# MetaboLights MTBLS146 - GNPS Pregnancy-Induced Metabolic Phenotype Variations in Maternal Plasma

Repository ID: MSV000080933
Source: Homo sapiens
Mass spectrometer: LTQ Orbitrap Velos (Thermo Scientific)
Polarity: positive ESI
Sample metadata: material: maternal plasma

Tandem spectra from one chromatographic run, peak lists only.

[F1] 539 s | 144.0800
pico 84.0523 intens. 25
pico 99.0617 intens. 41
pico 101.0855 intens. 6
pico 102.0736 intens. 5
pico 113.0358 intens. 4
pico 117.1289 intens. 6
pico 126.1258 intens. 16
pico 127.0418 intens. 100

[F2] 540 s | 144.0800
pico 85.0857 intens. 7
pico 88.1119 intens. 7
pico 98.1342 intens. 32
pico 99.0783 intens. 25
pico 100.0713 intens. 5
pico 101.0618 intens. 9
pico 102.0051 intens. 10
pico 112.1003 intens. 77
pico 116.1322 intens. 15
pico 117.0689 intens. 15
pico 126.0670 intens. 31
pico 127.0959 intens. 100

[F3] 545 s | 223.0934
pico 149.1611 intens. 9
pico 163.1805 intens. 17
pico 165.1549 intens. 34
pico 167.0664 intens. 7
pico 177.0654 intens. 16
pico 178.1222 intens. 20
pico 179.1539 intens. 13
pico 181.1491 intens. 8
pico 191.0053 intens. 70
pico 193.0615 intens. 9
pico 195.0707 intens. 18
pico 204.0955 intens. 9
pico 205.0764 intens. 100
pico 207.1158 intens. 8

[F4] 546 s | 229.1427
pico 111.0705 intens. 6
pico 129.1018 intens. 39
pico 147.0731 intens. 46
pico 193.2018 intens. 13
pico 197.1099 intens. 13
pico 211.1295 intens. 100

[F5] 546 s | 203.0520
pico 84.9800 intens. 86
pico 103.0354 intens. 22
pico 129.1022 intens. 26
pico 131.0665 intens. 22
pico 142.1687 intens. 54
pico 143.1130 intens. 29
pico 157.0240 intens. 69
pico 159.0962 intens. 42
pico 160.1260 intens. 30
pico 171.1005 intens. 38
pico 173.0106 intens. 79
pico 175.0619 intens. 22
pico 185.0964 intens. 100
pico 188.2201 intens. 23

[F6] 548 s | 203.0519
pico 84.9455 intens. 76
pico 129.0477 intens. 16
pico 131.0944 intens. 18
pico 132.1762 intens. 22
pico 142.1322 intens. 35
pico 143.1012 intens. 30
pico 146.1173 intens. 17
pico 157.0211 intens. 59
pico 159.0240 intens. 23
pico 160.1442 intens. 34
pico 171.0058 intens. 51
pico 172.9742 intens. 54
pico 175.0974 intens. 20
pico 184.9471 intens. 100

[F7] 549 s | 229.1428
pico 111.1041 intens. 8
pico 129.1029 intens. 38
pico 141.1228 intens. 4
pico 147.0731 intens. 43
pico 193.1015 intens. 10
pico 197.0456 intens. 13
pico 211.1455 intens. 100

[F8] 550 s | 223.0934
pico 163.0932 intens. 13
pico 165.1605 intens. 31
pico 166.1046 intens. 8
pico 177.1647 intens. 16
pico 178.1092 intens. 14
pico 179.0392 intens. 15
pico 180.1498 intens. 7
pico 190.9827 intens. 82
pico 193.0039 intens. 7
pico 195.0720 intens. 10
pico 204.1188 intens. 13
pico 205.0479 intens. 100
pico 207.1574 intens. 9
pico 209.0223 intens. 7

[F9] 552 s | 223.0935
pico 148.9016 intens. 12
pico 151.0558 intens. 13
pico 163.1259 intens. 14
pico 165.1313 intens. 35
pico 166.1474 intens. 10
pico 177.0709 intens. 23
pico 178.1183 intens. 23
pico 179.1239 intens. 18
pico 180.1068 intens. 9
pico 190.9252 intens. 90
pico 192.9723 intens. 9
pico 195.1616 intens. 10
pico 205.0315 intens. 100
pico 208.9324 intens. 12

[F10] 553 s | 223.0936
pico 149.1288 intens. 13
pico 151.0671 intens. 10
pico 163.0510 intens. 12
pico 165.1237 intens. 31
pico 166.1517 intens. 8
pico 177.0694 intens. 18
pico 178.1369 intens. 22
pico 179.1572 intens. 16
pico 190.9933 intens. 96
pico 193.0362 intens. 10
pico 195.0597 intens. 13
pico 204.2012 intens. 14
pico 205.0270 intens. 100
pico 209.0166 intens. 8

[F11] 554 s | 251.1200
pico 190.9735 intens. 5
pico 204.9981 intens. 9
pico 206.1074 intens. 4
pico 207.0328 intens. 4
pico 218.9866 intens. 21
pico 222.9956 intens. 100
pico 233.1333 intens. 13

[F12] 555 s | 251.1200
pico 190.9245 intens. 6
pico 204.9959 intens. 10
pico 207.0682 intens. 5
pico 218.9875 intens. 19
pico 222.9978 intens. 100
pico 233.1086 intens. 10

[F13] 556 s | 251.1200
pico 190.9857 intens. 6
pico 204.9919 intens. 10
pico 206.9727 intens. 5
pico 219.0076 intens. 19
pico 222.9670 intens. 100
pico 233.0884 intens. 11

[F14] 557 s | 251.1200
pico 191.0223 intens. 4
pico 204.9950 intens. 18
pico 207.0846 intens. 6
pico 208.9898 intens. 6
pico 219.0288 intens. 21
pico 223.0453 intens. 100
pico 233.1144 intens. 13

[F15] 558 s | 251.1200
pico 147.1441 intens. 5
pico 190.9834 intens. 5
pico 205.0134 intens. 15
pico 207.1130 intens. 6
pico 209.0668 intens. 4
pico 219.0346 intens. 17
pico 223.0252 intens. 100
pico 233.1133 intens. 13

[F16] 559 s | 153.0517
pico 93.1149 intens. 8
pico 95.0902 intens. 5
pico 107.1443 intens. 13
pico 111.1279 intens. 19
pico 121.0179 intens. 100
pico 125.0805 intens. 44
pico 135.0515 intens. 71
pico 136.0542 intens. 5
pico 139.1063 intens. 8

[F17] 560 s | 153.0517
pico 81.0672 intens. 4
pico 95.0738 intens. 6
pico 97.1051 intens. 5
pico 107.1384 intens. 12
pico 111.0766 intens. 13
pico 121.0490 intens. 100
pico 123.0488 intens. 5
pico 125.0813 intens. 29
pico 135.0472 intens. 57
pico 136.0230 intens. 6
pico 139.0707 intens. 7

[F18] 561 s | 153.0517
pico 93.0654 intens. 7
pico 121.0073 intens. 100
pico 125.0700 intens. 37
pico 135.0594 intens. 67
pico 139.1084 intens. 8

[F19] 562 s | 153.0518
pico 83.1060 intens. 6
pico 97.1010 intens. 5
pico 107.1214 intens. 15
pico 111.1051 intens. 12
pico 121.0414 intens. 100
pico 123.0515 intens. 5
pico 125.0400 intens. 34
pico 135.0822 intens. 66
pico 136.0645 intens. 7
pico 138.9824 intens. 10

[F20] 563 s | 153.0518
pico 83.1182 intens. 5
pico 107.1460 intens. 14
pico 111.0665 intens. 11
pico 121.0325 intens. 100
pico 125.0645 intens. 34
pico 135.0339 intens. 56
pico 136.0939 intens. 6
pico 138.9657 intens. 5

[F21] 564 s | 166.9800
pico 120.1605 intens. 14
pico 121.1426 intens. 12
pico 123.1078 intens. 4
pico 127.0546 intens. 15
pico 135.0128 intens. 100
pico 137.0383 intens. 7
pico 139.1648 intens. 13
pico 149.1021 intens. 27

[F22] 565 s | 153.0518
pico 107.0948 intens. 10
pico 111.1002 intens. 11
pico 121.0541 intens. 100
pico 125.0768 intens. 32
pico 135.0515 intens. 56
pico 139.0765 intens. 7

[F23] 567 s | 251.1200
pico 191.0121 intens. 6
pico 205.0265 intens. 10
pico 207.0105 intens. 6
pico 219.0284 intens. 16
pico 223.0180 intens. 100
pico 233.1118 intens. 7

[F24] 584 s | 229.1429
pico 111.1213 intens. 6
pico 129.1019 intens. 36
pico 141.1717 intens. 4
pico 147.0906 intens. 42
pico 181.1963 intens. 4
pico 193.1397 intens. 12
pico 197.1051 intens. 6
pico 211.1273 intens. 100

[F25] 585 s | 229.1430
pico 83.0991 intens. 5
pico 111.0932 intens. 6
pico 129.1027 intens. 36
pico 147.0714 intens. 42
pico 193.1167 intens. 11
pico 197.0669 intens. 8
pico 211.1482 intens. 100

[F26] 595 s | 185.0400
pico 141.1179 intens. 28
pico 143.0699 intens. 100
pico 149.1215 intens. 10
pico 153.0893 intens. 43
pico 154.1375 intens. 10
pico 155.1677 intens. 7
pico 157.1501 intens. 22
pico 168.1304 intens. 11

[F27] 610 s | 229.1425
pico 111.0700 intens. 6
pico 129.1034 intens. 37
pico 141.1437 intens. 5
pico 147.0635 intens. 48
pico 187.2384 intens. 4
pico 193.2467 intens. 14
pico 197.0574 intens. 7
pico 200.9615 intens. 6
pico 211.1177 intens. 100
pico 211.8784 intens. 5

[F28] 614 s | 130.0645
pico 58.0714 intens. 4
pico 74.0447 intens. 46
pico 84.0718 intens. 100
pico 85.0617 intens. 7
pico 86.0224 intens. 10
pico 87.0178 intens. 25
pico 91.1117 intens. 4
pico 99.0294 intens. 6
pico 101.0681 intens. 5
pico 102.1102 intens. 43
pico 103.0755 intens. 24
pico 112.1309 intens. 23

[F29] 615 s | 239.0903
pico 131.1389 intens. 5
pico 179.0715 intens. 100
pico 193.0632 intens. 58
pico 221.0848 intens. 81

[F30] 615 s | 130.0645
pico 74.0820 intens. 35
pico 84.0816 intens. 100
pico 85.0991 intens. 9
pico 86.0530 intens. 14
pico 87.1118 intens. 32
pico 88.1130 intens. 10
pico 99.1104 intens. 9
pico 101.0201 intens. 5
pico 102.1140 intens. 43
pico 103.1235 intens. 24
pico 112.0591 intens. 19

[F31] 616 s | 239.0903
pico 131.1549 intens. 6
pico 179.0791 intens. 100
pico 193.0628 intens. 58
pico 221.0762 intens. 77

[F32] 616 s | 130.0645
pico 74.0426 intens. 46
pico 84.0556 intens. 100
pico 84.9616 intens. 12
pico 86.0514 intens. 12
pico 87.0473 intens. 29
pico 88.0663 intens. 13
pico 99.1112 intens. 12
pico 101.1243 intens. 5
pico 103.0595 intens. 24
pico 112.1179 intens. 30
pico 113.1186 intens. 17

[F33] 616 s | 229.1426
pico 111.1046 intens. 6
pico 129.1036 intens. 37
pico 141.1458 intens. 5
pico 147.0905 intens. 45
pico 185.1262 intens. 4
pico 193.1326 intens. 12
pico 197.0808 intens. 9
pico 201.0736 intens. 5
pico 211.1576 intens. 100

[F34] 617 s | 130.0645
pico 70.1029 intens. 4
pico 74.0552 intens. 33
pico 84.1146 intens. 100
pico 85.0598 intens. 11
pico 86.0641 intens. 9
pico 87.0031 intens. 34
pico 98.1298 intens. 12
pico 99.1102 intens. 6
pico 102.1064 intens. 41
pico 112.1199 intens. 19
pico 113.1337 intens. 10

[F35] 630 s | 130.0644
pico 74.0712 intens. 24
pico 84.0903 intens. 100
pico 85.0750 intens. 8
pico 86.1216 intens. 13
pico 87.0039 intens. 19
pico 88.1171 intens. 7
pico 98.1182 intens. 10
pico 102.0922 intens. 38
pico 112.0790 intens. 15
pico 113.1490 intens. 5

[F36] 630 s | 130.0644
pico 84.0879 intens. 100
pico 85.0785 intens. 13
pico 86.0828 intens. 5
pico 87.0034 intens. 14
pico 99.0600 intens. 5
pico 103.0953 intens. 4

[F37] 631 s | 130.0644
pico 84.0900 intens. 100
pico 86.0158 intens. 15
pico 87.0037 intens. 23
pico 98.0852 intens. 13
pico 99.0992 intens. 5
pico 113.0985 intens. 14
pico 114.1153 intens. 6

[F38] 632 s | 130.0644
pico 74.0480 intens. 14
pico 84.0945 intens. 100
pico 86.0397 intens. 6
pico 87.0784 intens. 27
pico 88.0906 intens. 14
pico 102.1060 intens. 41
pico 103.1114 intens. 6
pico 112.1354 intens. 19

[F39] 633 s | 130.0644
pico 74.0961 intens. 15
pico 84.0848 intens. 100
pico 86.0560 intens. 13
pico 86.9591 intens. 11
pico 98.0932 intens. 14
pico 100.0523 intens. 4
pico 102.1276 intens. 39
pico 103.0374 intens. 4

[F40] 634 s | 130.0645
pico 84.1001 intens. 100
pico 87.0424 intens. 14
pico 102.1033 intens. 36
pico 113.1400 intens. 8

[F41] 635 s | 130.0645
pico 84.0244 intens. 100
pico 84.9996 intens. 10
pico 87.0137 intens. 19
pico 98.1112 intens. 13
pico 99.0528 intens. 10
pico 112.0561 intens. 13
pico 113.1339 intens. 10

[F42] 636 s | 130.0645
pico 74.0629 intens. 15
pico 84.1047 intens. 100
pico 85.0740 intens. 8
pico 86.0708 intens. 18
pico 87.0121 intens. 25
pico 98.1107 intens. 20
pico 113.1333 intens. 15

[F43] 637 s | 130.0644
pico 84.0932 intens. 100
pico 86.0910 intens. 10
pico 87.0013 intens. 25
pico 88.1231 intens. 10
pico 98.1288 intens. 13
pico 99.1187 intens. 11
pico 101.1352 intens. 5
pico 102.1321 intens. 47
pico 113.1003 intens. 8

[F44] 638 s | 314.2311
pico 135.1584 intens. 10
pico 153.1529 intens. 18
pico 255.2431 intens. 100

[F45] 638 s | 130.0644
pico 84.0858 intens. 100
pico 86.1186 intens. 10
pico 86.9829 intens. 25
pico 102.1153 intens. 49

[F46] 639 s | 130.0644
pico 84.0543 intens. 100
pico 85.1224 intens. 6
pico 86.1232 intens. 13
pico 87.1080 intens. 22
pico 99.0203 intens. 6
pico 102.1351 intens. 38
pico 112.1519 intens. 16
pico 113.0388 intens. 12

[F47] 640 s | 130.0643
pico 58.0536 intens. 9
pico 87.0116 intens. 57
pico 97.1145 intens. 9
pico 98.0674 intens. 28
pico 102.1149 intens. 100
pico 112.1458 intens. 69

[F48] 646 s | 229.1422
pico 111.1525 intens. 7
pico 129.1012 intens. 37
pico 141.1708 intens. 5
pico 147.0360 intens. 47
pico 187.1599 intens. 5
pico 193.1863 intens. 11
pico 197.0085 intens. 10
pico 201.1043 intens. 7
pico 211.0661 intens. 100

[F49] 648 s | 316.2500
pico 155.1583 intens. 20
pico 256.2866 intens. 11
pico 257.2532 intens. 100
pico 298.2499 intens. 4

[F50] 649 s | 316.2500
pico 155.1606 intens. 19
pico 256.2472 intens. 11
pico 257.2463 intens. 100

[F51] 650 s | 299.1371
pico 212.1568 intens. 6
pico 225.1742 intens. 6
pico 226.1826 intens. 11
pico 239.1937 intens. 19
pico 240.2122 intens. 20
pico 254.2350 intens. 17
pico 255.2401 intens. 16
pico 256.2065 intens. 8
pico 257.2182 intens. 18
pico 271.2401 intens. 100
pico 272.2065 intens. 9
pico 281.2313 intens. 10
pico 282.2044 intens. 17
pico 284.1867 intens. 29

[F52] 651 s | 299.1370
pico 212.1602 intens. 8
pico 225.1483 intens. 6
pico 226.1388 intens. 12
pico 239.1538 intens. 17
pico 240.1847 intens. 20
pico 254.1673 intens. 16
pico 255.1729 intens. 15
pico 256.1840 intens. 7
pico 257.1830 intens. 16
pico 271.2209 intens. 100
pico 272.1949 intens. 13
pico 281.2232 intens. 9
pico 282.1904 intens. 15
pico 284.2144 intens. 27

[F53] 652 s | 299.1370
pico 212.1853 intens. 8
pico 226.1684 intens. 15
pico 238.2397 intens. 6
pico 239.2182 intens. 17
pico 240.1976 intens. 23
pico 254.2295 intens. 18
pico 255.2664 intens. 20
pico 256.2011 intens. 8
pico 257.2218 intens. 18
pico 271.2458 intens. 100
pico 272.2119 intens. 13
pico 281.2074 intens. 9
pico 282.2200 intens. 14
pico 284.2198 intens. 29

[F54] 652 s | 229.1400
pico 111.1166 intens. 8
pico 128.9918 intens. 32
pico 141.0645 intens. 5
pico 147.0280 intens. 43
pico 169.1512 intens. 5
pico 193.1348 intens. 12
pico 197.0131 intens. 6
pico 201.1289 intens. 7
pico 211.1200 intens. 100
pico 212.2035 intens. 5

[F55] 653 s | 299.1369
pico 225.1576 intens. 7
pico 226.1824 intens. 15
pico 238.1768 intens. 8
pico 239.1884 intens. 18
pico 240.2059 intens. 22
pico 254.1817 intens. 14
pico 255.2038 intens. 18
pico 256.2212 intens. 8
pico 257.2253 intens. 18
pico 271.2353 intens. 100
pico 272.2193 intens. 11
pico 281.1241 intens. 11
pico 282.2169 intens. 15
pico 284.1982 intens. 27

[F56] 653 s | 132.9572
pico 87.0776 intens. 6
pico 88.0592 intens. 5
pico 88.9957 intens. 44
pico 91.1048 intens. 4
pico 101.0200 intens. 36
pico 105.0751 intens. 100

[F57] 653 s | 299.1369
pico 225.1568 intens. 7
pico 226.1684 intens. 13
pico 238.1898 intens. 8
pico 239.1727 intens. 19
pico 240.1600 intens. 21
pico 254.2243 intens. 15
pico 255.2445 intens. 18
pico 256.2029 intens. 8
pico 257.2263 intens. 18
pico 271.2130 intens. 100
pico 272.2302 intens. 12
pico 281.2387 intens. 12
pico 282.1911 intens. 19
pico 284.1902 intens. 27

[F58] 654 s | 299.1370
pico 212.1572 intens. 7
pico 226.1735 intens. 14
pico 227.1683 intens. 7
pico 239.1564 intens. 19
pico 240.1523 intens. 22
pico 254.2023 intens. 16
pico 255.2109 intens. 18
pico 256.1781 intens. 7
pico 257.2039 intens. 19
pico 271.2405 intens. 100
pico 272.2067 intens. 13
pico 281.2430 intens. 13
pico 282.2263 intens. 17
pico 284.2102 intens. 27

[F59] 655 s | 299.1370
pico 212.1747 intens. 7
pico 225.1531 intens. 7
pico 226.1560 intens. 13
pico 238.2025 intens. 8
pico 239.1982 intens. 17
pico 240.1837 intens. 21
pico 254.2163 intens. 16
pico 255.2418 intens. 18
pico 257.2253 intens. 17
pico 271.2249 intens. 100
pico 272.2252 intens. 10
pico 281.2517 intens. 10
pico 282.2109 intens. 15
pico 284.2120 intens. 28

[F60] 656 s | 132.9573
pico 86.1099 intens. 6
pico 87.1122 intens. 8
pico 88.0577 intens. 5
pico 88.9589 intens. 50
pico 91.1085 intens. 5
pico 101.0092 intens. 52
pico 105.0802 intens. 100
